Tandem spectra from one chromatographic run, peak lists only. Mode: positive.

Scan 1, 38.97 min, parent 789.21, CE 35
333.07/100.0
318.00/14.5
656.83/14.5
494.98/9.7
627.04/8.1
613.27/4.7
465.21/4.1
375.19/3.9
317.04/3.9
771.28/2.3

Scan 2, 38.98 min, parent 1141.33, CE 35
1016.34/100.0
430.88/77.5
1123.44/68.7
1112.37/50.2
770.51/44.4
1124.56/41.6
1043.56/29.6
937.12/29.2
766.36/26.9
1035.02/24.1

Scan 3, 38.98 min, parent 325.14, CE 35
307.08/100.0
190.95/13.0
268.11/8.6
269.17/2.1

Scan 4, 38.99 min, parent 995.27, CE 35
983.93/100.0
915.97/92.9
958.95/92.8
970.17/70.3
929.68/58.6
985.00/57.2
978.11/56.7
687.49/50.1
888.35/45.9
903.63/45.5

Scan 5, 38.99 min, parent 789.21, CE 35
333.11/100.0
334.16/94.6
772.11/46.6
319.18/34.0
753.09/30.1
318.01/27.9
765.81/24.7
771.22/23.5
761.47/18.4
767.51/18.2

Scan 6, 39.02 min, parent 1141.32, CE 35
1092.04/100.0
1084.75/87.7
1098.40/72.0
1044.94/56.9
734.36/46.3
716.35/43.9
560.15/43.6
1122.64/27.5
752.37/26.4
825.66/22.1

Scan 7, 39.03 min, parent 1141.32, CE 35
1121.39/100.0
1058.03/99.9
1055.46/42.4
1065.82/36.9
1109.20/33.2
1119.27/33.1
987.25/27.1
979.31/24.7
599.29/23.6
835.42/23.3

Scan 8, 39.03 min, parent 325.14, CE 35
307.08/100.0
191.01/12.7
268.12/8.6
269.12/2.3

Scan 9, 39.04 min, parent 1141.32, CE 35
1081.79/100.0
1131.45/96.7
1105.32/95.6
1122.20/92.2
1121.32/91.9
1123.20/78.8
1100.34/65.7
1124.87/60.2
1069.03/52.9
1094.97/45.1

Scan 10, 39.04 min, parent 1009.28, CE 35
991.03/100.0
955.34/66.1
810.63/60.8
952.44/57.9
957.02/49.3
928.29/46.1
997.40/45.1
996.67/39.5
988.41/38.3
801.39/36.8

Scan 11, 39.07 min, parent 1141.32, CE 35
1044.51/100.0
1128.98/85.9
960.51/75.1
1126.60/50.3
1069.18/46.4
1118.83/43.9
1045.51/40.5
1125.72/32.4
397.25/29.0
1052.86/26.6

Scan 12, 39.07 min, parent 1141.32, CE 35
1087.72/100.0
1115.13/53.6
1106.39/50.7
1115.76/49.5
889.62/46.5
500.61/43.7
1076.13/41.0
1020.79/40.4
347.24/32.7
707.98/32.2

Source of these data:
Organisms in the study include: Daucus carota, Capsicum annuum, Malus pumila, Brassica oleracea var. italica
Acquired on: LTQ-FT (Thermo Fisher Scientific)
Sample: isolate: KDRI2022_SE62_KP013; organism: Spinacia oleracea; tissue: shoot
Data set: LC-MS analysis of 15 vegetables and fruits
